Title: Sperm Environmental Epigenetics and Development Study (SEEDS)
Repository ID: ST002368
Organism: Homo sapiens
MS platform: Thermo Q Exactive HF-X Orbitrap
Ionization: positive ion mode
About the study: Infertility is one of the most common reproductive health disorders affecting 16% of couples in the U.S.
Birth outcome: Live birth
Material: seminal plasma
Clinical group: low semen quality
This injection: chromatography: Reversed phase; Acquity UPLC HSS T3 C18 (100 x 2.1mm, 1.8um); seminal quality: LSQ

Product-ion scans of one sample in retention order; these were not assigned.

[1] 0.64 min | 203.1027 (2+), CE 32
[84.0446,9], [84.0808,8], [112.1122,62], [129.1388,100]

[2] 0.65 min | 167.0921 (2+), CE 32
[76.0396,8], [81.8930,8], [84.0444,52], [84.0809,100], [86.0975,9], [87.1001,78], [97.0399,25], [98.0605,30], [99.0917,27], [112.5735,52], [112.9911,15], [120.5198,14], [121.5802,9], [122.0705,14], [125.0351,48], [129.1026,44], [129.5247,37], [130.0506,17], [130.0862,33], [135.5769,47], [138.5314,10], [147.1135,25], [184.0742,20], [185.0773,91], [195.1128,12], [204.1343,12]

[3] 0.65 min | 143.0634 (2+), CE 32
[56.0499,10], [84.0445,67], [84.0818,5], [88.5454,5], [95.0611,4], [110.0714,81], [111.5482,7], [120.0609,49], [126.0926,6], [156.0770,100], [157.0815,8]

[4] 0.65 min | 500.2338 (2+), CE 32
[84.0814,4], [87.0560,7], [104.1069,16], [110.0714,68], [133.0612,35], [156.0775,6], [185.0574,6], [212.1073,4], [225.1000,11], [235.0829,4], [239.1056,100], [240.1041,4], [243.1090,20], [244.0930,8], [245.0793,9], [253.0952,10], [258.1099,7], [261.0914,10], [262.0985,51], [271.1044,10], [302.7985,4], [321.6547,6], [349.1263,4], [378.1293,5], [385.6997,17], [386.2000,5], [390.2179,5], [436.1918,5], [464.1758,5], [465.1687,5], [482.2006,16], [483.1802,16], [491.2306,7], [491.7243,10], [633.3380,8]

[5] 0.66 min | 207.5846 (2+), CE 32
[60.0446,8], [74.0601,5], [84.0445,100], [85.0480,5], [102.0550,7], [110.0713,23], [120.0657,18], [130.0503,7], [148.0603,5], [156.0770,26], [176.0826,6], [189.0881,10], [189.5734,13], [190.0736,4], [198.5780,9], [221.1036,19], [249.0986,35], [267.1082,32], [285.1187,5]

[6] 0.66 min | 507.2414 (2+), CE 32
[84.0810,6], [87.0553,3], [88.0394,3], [110.0715,42], [112.0877,3], [115.0872,2], [129.1021,5], [147.1135,2], [175.1201,3], [184.0724,3], [190.0613,2], [235.0819,3], [244.0924,2], [253.0943,8], [328.6604,7], [349.1266,3], [350.1148,3], [392.7063,25], [393.2084,7], [404.2269,5], [434.6832,4], [443.1938,8], [443.6962,3], [450.2200,4], [481.2143,2], [489.7210,4], [490.2280,2], [498.2375,9], [498.7295,16], [499.2318,8], [507.2429,100], [519.2500,6], [532.3221,6], [647.3464,9], [648.3517,3], [784.4055,3]

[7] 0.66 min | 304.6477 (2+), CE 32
[56.0499,12], [60.0446,13], [60.0557,7], [70.0654,17], [74.0601,62], [84.0446,26], [84.0809,27], [101.0706,7], [102.0550,9], [106.0496,8], [112.0873,4], [129.1024,100], [130.0997,10], [140.0705,14], [142.9478,23], [168.0652,13], [175.1183,14], [185.0916,12], [198.1232,5], [200.0921,27], [203.1031,43], [216.1342,27], [231.0986,15], [236.1132,14], [246.0978,6], [257.0770,7], [265.1156,10], [286.9916,6], [287.1380,9], [288.1178,5], [291.1651,8], [295.6443,15], [304.6476,15], [378.1979,36], [489.2251,7], [507.2394,10]

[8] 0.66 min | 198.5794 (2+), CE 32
[84.0444,36], [98.9842,4], [110.0719,9], [125.0000,100], [139.0168,5], [156.0773,9], [221.1039,7], [249.0986,11], [267.1083,6]

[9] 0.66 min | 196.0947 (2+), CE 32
[70.0287,6], [70.0652,6], [84.0446,62], [84.0809,100], [88.0394,29], [99.0079,25], [105.5841,24], [110.0598,7], [119.5805,13], [127.5786,6], [129.1023,23], [130.0502,21], [132.5710,48], [133.0723,6], [134.0446,5], [136.0396,5], [141.5760,85], [142.0779,11], [142.5839,33], [143.0851,5], [147.1127,6], [154.0504,7], [155.5728,16], [164.5791,24], [165.0808,5], [167.1171,10], [178.5771,7], [187.5809,21], [212.1399,23], [245.1140,7], [262.1405,15], [310.1395,7]

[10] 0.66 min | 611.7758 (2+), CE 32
[88.0395,4], [104.1069,9], [110.0716,41], [122.0723,3], [129.1022,25], [130.0858,9], [133.0605,14], [147.1129,13], [167.0933,5], [195.0880,14], [198.1238,3], [216.0961,3], [227.0668,4], [244.0890,8], [245.1125,3], [249.0977,4], [262.1398,11], [314.1354,3], [365.1062,10], [373.1744,4], [391.1859,4], [481.2191,4], [510.2045,3], [538.7249,5], [539.2214,4], [545.7467,3], [554.2564,4], [567.2277,5], [602.7677,11], [603.2686,9], [603.7866,3], [611.7772,100], [704.2824,4], [713.3644,4], [832.3713,4], [850.4376,3]

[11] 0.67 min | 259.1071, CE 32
[86.0963,5], [87.1001,6], [104.1071,69], [105.1108,100], [125.0000,17], [126.0039,6], [184.0733,6], [185.0768,9]

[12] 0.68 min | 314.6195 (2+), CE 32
[70.0288,17], [84.0445,100], [84.0808,13], [85.0286,16], [87.0553,36], [88.0394,75], [98.0238,8], [101.0711,13], [102.0550,12], [110.0714,78], [129.0664,8], [129.1017,9], [130.0500,16], [133.0612,17], [147.0768,7], [221.1033,9], [230.5826,10], [235.0822,8], [243.0746,10], [253.0924,23], [262.0977,8], [262.5880,7], [263.0779,9], [269.8140,11], [282.4723,26], [282.8052,12], [284.6692,12], [285.1018,8], [302.1502,10], [333.0792,13], [339.6946,9], [340.1878,16], [404.2189,12], [423.1256,9], [431.2724,11], [448.1075,7]

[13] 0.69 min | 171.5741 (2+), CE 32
[84.0444,7], [89.0710,6], [98.0602,32], [117.0553,10], [125.0427,16], [125.0710,7], [126.0551,100], [154.0493,7]

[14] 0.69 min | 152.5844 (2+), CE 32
[56.0499,13], [60.0558,14], [70.0651,18], [84.0445,82], [85.0286,12], [98.0658,8], [112.0867,14], [116.0704,16], [121.0689,24], [129.5818,16], [130.0989,6], [158.0915,8], [175.1192,100], [176.1224,6]

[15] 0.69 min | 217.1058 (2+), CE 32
[70.0652,6], [84.0444,100], [102.0550,8], [116.0706,8], [143.5792,4], [175.1190,24], [199.0952,16], [286.1509,34], [287.1507,4], [304.1613,15]

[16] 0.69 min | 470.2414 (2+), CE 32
[84.0445,7], [84.0809,4], [88.0393,8], [101.0713,8], [110.0714,19], [129.0670,3], [129.1024,7], [133.0608,17], [195.0874,3], [197.1044,3], [218.1493,3], [221.1030,4], [226.0823,2], [227.0668,4], [244.0932,9], [249.0990,3], [284.6684,3], [339.6933,2], [340.1848,4], [342.2260,2], [359.6924,2], [395.2078,2], [395.7047,3], [403.7254,3], [404.2157,7], [412.7291,6], [413.2290,2], [425.7173,5], [431.2731,11], [434.7202,4], [461.2372,4], [461.7288,6], [462.2335,3], [470.2416,100], [568.3289,10], [696.3903,4]

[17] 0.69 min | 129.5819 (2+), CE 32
[56.0495,4], [70.0653,5], [83.0601,13], [84.0445,100], [84.0810,10], [112.1125,8]

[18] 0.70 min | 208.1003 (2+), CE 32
[70.0651,8], [84.0444,100], [116.0706,11], [154.0622,4], [175.1189,22], [269.1244,6], [286.1516,34], [287.1491,4], [304.1616,13]

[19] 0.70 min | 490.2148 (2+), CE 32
[84.0443,8], [84.0810,17], [88.0392,10], [102.0551,4], [110.0715,36], [129.1023,20], [130.0496,3], [133.0610,22], [148.0608,5], [167.0924,6], [178.0612,3], [195.0872,13], [221.1014,4], [227.0666,5], [244.0931,10], [249.0991,3], [266.1618,5], [276.1548,10], [314.1345,5], [323.1850,3], [350.6590,3], [359.6680,3], [415.1824,3], [416.6871,15], [417.1886,5], [423.6962,3], [424.1892,6], [425.6898,4], [432.7013,5], [470.2304,4], [481.2094,8], [481.7052,7], [482.1998,3], [490.2151,100], [607.3010,4], [704.2657,3]

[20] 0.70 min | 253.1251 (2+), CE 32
[74.0601,7], [84.0444,5], [84.0809,4], [110.0714,100], [111.0749,4], [116.0707,13], [138.0663,8], [156.0770,18], [235.1191,78], [236.1219,10]

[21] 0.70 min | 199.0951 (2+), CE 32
[70.0653,9], [84.0445,100], [112.0875,6], [116.0708,13], [154.0620,8], [175.1200,4], [227.1016,7], [252.0979,4], [269.1236,6], [286.1511,48], [287.1565,6]

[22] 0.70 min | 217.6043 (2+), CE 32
[70.0654,6], [84.0445,100], [85.0476,4], [102.0554,7], [116.0709,9], [143.5793,5], [154.0604,4], [175.1192,27], [199.0954,15], [269.1226,5], [286.1510,42], [287.1530,5], [304.1621,18]

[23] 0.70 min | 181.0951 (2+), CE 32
[60.0559,5], [69.0337,4], [70.0290,5], [70.0656,9], [79.0545,4], [81.0335,19], [84.0445,78], [85.0285,18], [96.0445,22], [97.0286,4], [98.0627,4], [100.0503,6], [107.0495,7], [109.0287,27], [112.0875,6], [116.0708,8], [121.0683,4], [123.0443,4], [124.0397,6], [126.5767,7], [130.0507,24], [135.5821,23], [136.0393,20], [139.0497,7], [142.0502,15], [149.5793,100], [150.0809,13], [153.0660,7], [158.0921,13], [172.1091,4], [172.5821,43], [173.0873,9], [175.1190,52], [215.1140,10], [232.1405,45], [233.1396,4]

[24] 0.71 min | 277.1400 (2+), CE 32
[70.0651,13], [84.0440,4], [84.0808,40], [88.0397,9], [110.0713,100], [116.0350,10], [127.0861,12], [129.1024,58], [130.0499,16], [131.0542,12], [132.5770,6], [134.0446,25], [147.0775,10], [147.1129,5], [148.0802,10], [148.1162,7], [155.0829,8], [167.0934,12], [195.0882,31], [210.6226,10], [219.6265,13], [226.1549,9], [262.1424,4], [268.1352,6], [268.6293,11], [277.1397,60], [416.2142,6]

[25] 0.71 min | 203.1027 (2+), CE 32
[70.0289,10], [70.0654,19], [71.0604,4], [74.0237,5], [84.0446,13], [84.0808,13], [88.0868,10], [112.1123,52], [115.0867,6], [116.0709,28], [125.5818,7], [129.1388,100], [130.0502,12], [133.0982,9], [138.0556,8], [148.5845,6], [158.1293,12], [162.5824,5], [172.1087,14], [175.1178,8], [185.5835,6], [203.1011,5], [290.1472,12]

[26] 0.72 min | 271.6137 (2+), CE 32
[84.0445,100], [102.0552,11], [110.0715,43], [118.1227,15], [127.0393,4], [129.0664,17], [156.0771,53], [195.0757,6], [212.1026,5], [221.1031,6], [240.0981,8], [245.0901,21], [245.5916,5], [249.0962,11], [254.0955,36], [254.5949,9], [267.1087,18], [285.1191,6], [378.1404,10], [396.1519,24]

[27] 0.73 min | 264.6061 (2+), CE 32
[70.0289,17], [84.0445,25], [84.0808,10], [88.0394,55], [89.0429,6], [90.0546,6], [110.0716,41], [130.0862,13], [131.0528,5], [132.0554,6], [132.0771,92], [133.0606,13], [136.0390,14], [147.1134,25], [148.0602,7], [149.0632,6], [156.0771,44], [186.0581,10], [189.5754,16], [198.5783,18], [202.1072,8], [204.0711,6], [215.5719,6], [217.0761,20], [217.5729,11], [221.1056,8], [226.0826,100], [226.5831,17], [229.5677,11], [246.0850,9], [247.0852,13], [249.0990,21], [256.0959,7], [267.1086,30], [285.1204,7], [396.1542,16]

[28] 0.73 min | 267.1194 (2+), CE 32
[70.0287,21], [70.0655,21], [80.6009,12], [84.0440,49], [87.0555,60], [102.0547,18], [110.0708,40], [112.0870,39], [116.0704,16], [136.0396,47], [156.0764,26], [167.0454,20], [169.5760,32], [175.1196,100], [176.0817,17], [201.0915,18], [206.0826,36], [209.0789,37], [211.0778,16], [215.0902,39], [218.0833,22], [220.0842,70], [221.1026,29], [228.5966,56], [229.0902,32], [232.0815,33], [241.0913,13], [249.1004,63], [250.0928,69], [255.1081,16], [272.1381,14], [282.1230,16], [290.1464,81], [300.1319,15], [419.1869,34], [457.1684,34]

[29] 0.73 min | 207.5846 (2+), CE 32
[56.0500,6], [84.0445,96], [85.0286,10], [85.0479,5], [102.0552,5], [110.0716,38], [130.0493,21], [134.0591,5], [145.0693,5], [153.0660,100], [153.0942,4], [153.5678,15], [156.0770,48], [167.0634,37], [176.0677,20], [190.0660,43], [190.5679,7], [199.0698,12], [221.1035,17], [249.0986,26], [267.1087,25], [285.1201,7], [286.1523,8]

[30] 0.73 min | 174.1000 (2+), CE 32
[82.0651,4], [84.0445,20], [84.0809,45], [85.0703,7], [105.5840,21], [110.0607,6], [119.5813,100], [120.0832,12], [128.0704,4], [129.1025,6], [130.0504,6], [142.5839,26], [165.5874,7], [167.1183,7], [195.1134,8], [201.1236,4], [218.1492,5]

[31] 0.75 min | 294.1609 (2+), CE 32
[84.0443,8], [84.0808,68], [101.1070,4], [102.0544,4], [129.1024,86], [130.0860,16], [130.1063,7], [147.1127,13], [153.1023,4], [195.1139,4], [216.1345,4], [222.1243,6], [223.1090,7], [234.1432,7], [240.1340,11], [285.1532,4], [291.1658,4], [294.1611,100], [348.1887,26], [349.1914,4], [354.1757,3], [459.2138,4]

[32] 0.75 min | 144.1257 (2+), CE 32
[55.0184,9], [55.0542,7], [56.0495,7], [58.0650,5], [69.0335,37], [70.0654,13], [71.0491,18], [72.0444,26], [72.0807,33], [77.0362,6], [80.0490,9], [81.0332,24], [83.0131,14], [83.0491,16], [84.0443,17], [84.0807,33], [85.0280,12], [96.0446,14], [97.0288,13], [98.0232,14], [98.0601,91], [99.0441,100], [100.0758,92], [101.0232,14], [108.0443,8], [109.0284,29], [114.0549,10], [116.0701,11], [117.1020,6], [126.0555,57], [127.0394,14], [171.1500,10], [213.4863,5]

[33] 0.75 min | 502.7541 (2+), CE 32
[84.0445,16], [84.0809,40], [101.0712,4], [102.0551,9], [129.1024,100], [130.0501,15], [130.1059,5], [147.0766,20], [186.1237,14], [200.1029,5], [217.0818,7], [231.0973,7], [234.1086,17], [240.1354,6], [290.1458,5], [373.7122,11], [419.2238,10], [422.2025,4], [438.2317,4], [440.2135,7], [485.2363,5], [493.7490,63], [494.2497,32], [502.7547,76], [530.2606,4], [547.2856,4], [618.3226,9]

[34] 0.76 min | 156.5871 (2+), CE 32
[72.0808,15], [95.0609,4], [110.0715,100], [111.0749,5], [213.0986,6]

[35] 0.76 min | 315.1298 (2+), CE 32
[70.0290,17], [84.0445,87], [84.0809,21], [88.0394,66], [102.0549,16], [110.0715,100], [111.0752,9], [129.0659,11], [129.1021,15], [130.0502,9], [133.0609,21], [197.1036,7], [221.1045,13], [240.0958,8], [249.0998,12], [253.0908,9], [270.4753,19], [277.1321,7], [282.8031,7], [283.1342,50], [283.4693,16], [284.6668,8], [285.1724,16], [288.1503,10], [288.6041,9], [297.1393,11], [297.6097,11], [302.8151,20], [303.1443,9], [340.6859,17], [349.6940,6], [404.7108,7], [405.2098,17], [431.2768,10], [432.2778,9], [483.1593,8]

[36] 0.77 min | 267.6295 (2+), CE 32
[56.0497,7], [74.0601,28], [84.0445,29], [102.0555,5], [110.0714,66], [116.0706,5], [140.0705,5], [156.0769,55], [158.0932,5], [166.0611,9], [175.1192,17], [176.0820,29], [203.1029,11], [204.0753,8], [221.1033,72], [222.1060,7], [228.0996,5], [231.0944,5], [249.0982,100], [250.1012,13], [304.1611,23], [415.1994,4], [433.2042,15]

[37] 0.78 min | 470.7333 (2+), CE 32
[84.0444,6], [84.0806,4], [88.0394,9], [102.0550,2], [110.0715,27], [129.0657,2], [129.1024,8], [133.0608,22], [195.0872,3], [197.1038,3], [209.0558,2], [218.1511,3], [221.1034,3], [227.0664,5], [244.0932,9], [249.0979,3], [267.1101,2], [284.6695,7], [340.1846,3], [342.2260,2], [351.1865,2], [369.1931,3], [395.7047,2], [404.2156,4], [404.7070,7], [405.2073,2], [413.2191,6], [413.7230,2], [426.2104,5], [431.2748,11], [435.2112,3], [461.7249,4], [462.2256,6], [470.7333,100], [568.3281,11], [697.3741,4]

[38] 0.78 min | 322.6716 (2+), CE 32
[84.0443,6], [84.0808,41], [129.1024,100], [130.1060,5], [156.0766,7], [204.1340,6], [216.1342,6], [222.1236,6], [240.1339,11], [314.1581,6], [322.6718,69], [405.2092,15]

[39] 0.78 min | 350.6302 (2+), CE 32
[84.0445,39], [84.0807,27], [101.0710,13], [102.0548,12], [110.0715,100], [129.0658,5], [129.1022,71], [130.0500,27], [141.0661,7], [147.0765,25], [156.0776,5], [164.0822,7], [186.1241,13], [187.0717,7], [195.1132,7], [205.0964,7], [222.1230,7], [225.0977,9], [235.0825,5], [240.1378,9], [253.0932,43], [257.1258,6], [258.1127,6], [262.1046,6], [271.1020,8], [314.1848,5], [340.1217,8], [341.6841,7], [350.6270,7], [368.1197,24], [399.1656,11], [460.2485,8], [483.1456,15], [514.1862,14], [629.2172,32], [630.2260,9]

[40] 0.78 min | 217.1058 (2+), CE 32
[55.0543,5], [70.0652,25], [72.0809,87], [84.0444,100], [84.0809,21], [85.0285,7], [102.0553,13], [106.0499,5], [112.0873,12], [116.0700,6], [121.0687,9], [129.1019,24], [129.5810,6], [130.0501,57], [130.0844,18], [135.0653,7], [139.5843,11], [143.5796,7], [144.0708,8], [147.1125,14], [162.5873,31], [168.0659,9], [175.1193,44], [176.5841,22], [181.0979,7], [185.5903,14], [195.1240,9], [199.5871,18], [204.1355,16], [208.5928,10], [223.1192,5], [241.1297,5], [286.1509,16], [287.1395,5], [304.1615,30], [315.1672,20]
